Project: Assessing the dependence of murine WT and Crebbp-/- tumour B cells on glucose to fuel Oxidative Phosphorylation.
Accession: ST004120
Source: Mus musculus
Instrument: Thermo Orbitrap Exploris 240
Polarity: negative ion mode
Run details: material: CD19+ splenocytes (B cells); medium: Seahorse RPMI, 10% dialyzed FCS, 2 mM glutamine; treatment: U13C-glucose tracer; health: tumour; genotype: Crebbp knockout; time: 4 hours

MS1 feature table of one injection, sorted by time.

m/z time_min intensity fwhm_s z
266.011 2.15 3.1e4 12 -
165.058 2.17 1.4e5 8 -
74.999 2.17 7.5e4 6 -
134.047 2.17 3.5e4 35 -
154.947 2.17 3.4e4 15 -
91.022 2.18 5.6e5 10 -
107.050 2.18 3.4e4 31 -
75.018 2.20 7.6e4 11 -
301.023 2.21 3.6e4 14 -
79.957 2.23 8.2e4 7 -
98.949 2.24 3.1e5 15 -
100.946 2.24 1.1e5 14 -
118.993 2.24 3.8e4 12 -
269.016 2.24 3.1e4 15 -
253.086 2.24 3.1e4 13 -
129.019 2.26 4.6e5 10 1
470.009 2.26 5.2e4 24 -
224.028 2.26 4.7e4 19 -
233.155 2.26 3.3e4 30 -
182.964 2.28 4.2e5 429 -
258.921 2.28 6.4e4 25 -
288.058 2.28 3.8e4 26 -
603.119 2.28 3.7e4 24 -
164.984 2.28 3.3e4 8 -
165.058 2.29 1.4e5 29 -
194.906 2.29 5.9e4 28 -
116.034 2.29 5.4e4 17 -
778.576 2.29 3.3e4 11 -
103.999 2.31 2.7e5 284 -
108.996 2.32 1.8e5 32 -
410.042 2.32 7.1e4 28 -
197.958 2.32 4.3e4 12 -
276.932 2.34 6.6e4 20 -
220.936 2.34 4.7e4 27 -
866.555 2.34 3.5e4 9 -
159.030 2.34 3.1e4 10 -
75.010 2.35 2.2e5 10 -
242.221 2.35 1.0e5 20 -
271.192 2.35 3.9e4 17 -
99.028 2.35 3.8e4 36 -
716.523 2.35 3.6e4 10 -
116.007 2.35 3.1e4 14 -
227.202 2.38 3.6e5 22 -
225.186 2.38 1.0e5 22 -
166.016 2.38 6.9e4 73 -
392.031 2.38 5.1e4 32 -
268.979 2.38 4.0e4 20 -
810.529 2.38 3.3e4 10 -
313.239 2.38 3.2e4 14 -
797.565 2.38 3.2e4 13 -
166.057 2.40 1.2e5 4 -
239.202 2.40 6.8e4 20 -
151.040 2.40 6.2e4 23 -
137.024 2.40 4.9e4 15 -
339.254 2.40 4.4e4 23 -
130.023 2.40 4.4e4 7 -
298.247 2.40 3.6e4 33 -
135.971 2.42 5.4e5 13 -
185.155 2.42 3.0e5 19 -
183.139 2.42 1.1e5 18 -
297.280 2.42 8.2e4 17 -
169.060 2.42 6.4e4 17 -
159.007 2.42 6.2e4 12 -
267.233 2.42 5.8e4 24 -
82.043 2.42 5.3e4 14 -
361.260 2.42 4.9e4 19 -
325.311 2.42 4.4e4 19 -
344.978 2.42 4.0e4 27 -
285.207 2.42 3.8e4 18 -
123.045 2.42 3.6e4 24 -
298.914 2.42 3.5e4 27 -
269.249 2.43 5.3e5 21 1
299.202 2.43 1.1e5 18 -
211.170 2.43 8.2e4 19 -
175.002 2.43 7.9e4 10 -
332.065 2.43 5.6e4 24 -
235.170 2.43 4.4e4 96 -
311.223 2.43 4.0e4 32 -
254.221 2.43 4.0e4 13 -
154.041 2.45 4.7e5 262 1
199.170 2.45 2.8e5 20 1
129.092 2.45 2.6e5 14 -
199.134 2.45 1.9e5 17 -
143.108 2.45 1.8e5 19 -
382.206 2.45 1.3e5 16 -
235.121 2.45 8.6e4 19 -
241.181 2.45 7.5e4 20 -
166.051 2.45 6.6e4 14 -
206.163 2.45 5.8e4 13 -
279.233 2.45 5.1e4 19 -
255.160 2.45 4.8e4 27 -
791.543 2.45 4.3e4 14 -
171.139 2.46 2.5e5 20 -
213.186 2.46 2.4e5 20 1
71.014 2.46 2.4e5 273 -
196.025 2.46 1.9e5 14 -
189.132 2.46 1.6e5 19 -
175.124 2.46 1.1e5 17 -
248.080 2.46 9.1e4 6 -
255.197 2.46 7.7e4 20 -
203.155 2.46 6.7e4 21 -
314.140 2.46 6.3e4 19 -
273.076 2.46 5.5e4 27 -
277.145 2.46 4.9e4 20 -
190.016 2.46 4.8e4 75 -
871.588 2.46 4.0e4 9 -
269.016 2.46 3.3e4 6 -
189.092 2.46 3.3e4 12 -
171.103 2.48 5.3e5 12 1
311.169 2.48 4.0e5 19 -
171.012 2.48 2.8e5 6 -
185.118 2.48 2.4e5 16 -
189.140 2.48 2.3e5 20 -
197.155 2.48 1.7e5 19 -
133.077 2.48 1.5e5 21 -
293.176 2.48 1.3e5 21 -
267.109 2.48 9.9e4 16 -
222.041 2.48 8.3e4 17 -
201.150 2.48 5.8e4 7 -
154.087 2.49 3.0e5 8 -
112.986 2.49 2.9e5 15 -
141.092 2.49 1.9e5 17 -
328.155 2.49 1.8e5 20 1
213.150 2.49 1.4e5 17 -
108.082 2.49 1.1e5 17 -
152.072 2.49 1.1e5 7 -
163.076 2.49 1.1e5 8 -
194.119 2.49 9.5e4 15 -
461.160 2.49 9.2e4 23 -
79.957 2.49 9.1e4 27 -
177.092 2.49 8.0e4 18 -
301.217 2.49 7.2e4 21 -
262.145 2.49 6.7e4 19 -
240.927 2.49 6.2e4 7 -
147.093 2.49 5.8e4 19 -
149.072 2.49 4.4e4 18 -
848.602 2.49 4.0e4 9 -
123.056 2.49 3.7e4 27 -
91.022 2.51 5.5e5 253 -
115.004 2.51 5.3e5 35 -
115.030 2.51 5.2e5 16 -
242.176 2.51 3.5e5 5 -
241.072 2.51 3.2e5 6 -
386.182 2.51 3.0e5 10 -
179.989 2.51 2.5e5 13 -
269.103 2.51 2.0e5 9 -
252.135 2.51 1.6e5 5 -
193.051 2.51 1.5e5 5 -
297.153 2.51 1.5e5 18 -
182.989 2.51 1.4e5 12 -
325.156 2.51 1.4e5 17 -
183.102 2.51 1.3e5 6 -
342.135 2.51 1.2e5 19 -
239.092 2.51 1.1e5 19 -
162.982 2.51 1.0e5 21 -
227.165 2.51 1.0e5 20 -
210.114 2.51 1.0e5 15 -
317.139 2.51 9.2e4 17 -
261.113 2.51 7.9e4 20 -
275.093 2.51 7.8e4 17 -
421.227 2.51 7.7e4 17 -
153.992 2.51 7.0e4 16 -
874.673 2.51 6.8e4 7 -
221.155 2.51 6.6e4 16 -
163.088 2.51 6.1e4 24 -
141.029 2.51 4.5e4 36 -
84.991 2.51 4.1e4 12 -
207.066 2.51 4.0e4 21 -
351.192 2.51 3.6e4 10 -
480.310 2.52 5.6e5 5 1
239.140 2.52 5.3e5 43 1
452.278 2.52 4.7e5 4 -
570.341 2.52 4.5e5 4 1
325.184 2.52 3.9e5 19 1
582.341 2.52 3.7e5 4 -
227.092 2.52 3.4e5 6 1
437.267 2.52 3.1e5 5 -
254.103 2.52 2.5e5 5 -
225.077 2.52 2.5e5 7 -
223.061 2.52 2.5e5 5 -
436.283 2.52 2.2e5 5 -
542.346 2.52 2.1e5 4 -
464.315 2.52 2.1e5 5 -
339.200 2.52 2.0e5 19 -
214.135 2.52 1.9e5 18 -
253.217 2.52 1.7e5 23 -
169.123 2.52 1.7e5 19 -
265.148 2.52 1.6e5 15 -
127.076 2.52 1.5e5 12 -
211.098 2.52 1.4e5 5 -
83.025 2.52 1.4e5 11 -
307.166 2.52 1.3e5 16 -
312.172 2.52 8.6e4 15 -
460.328 2.52 8.1e4 5 -
418.187 2.52 7.5e4 18 -
167.054 2.52 7.5e4 13 -
642.092 2.52 7.5e4 24 -
179.035 2.52 7.0e4 13 -
105.046 2.52 6.6e4 19 -
330.171 2.52 5.9e4 21 -
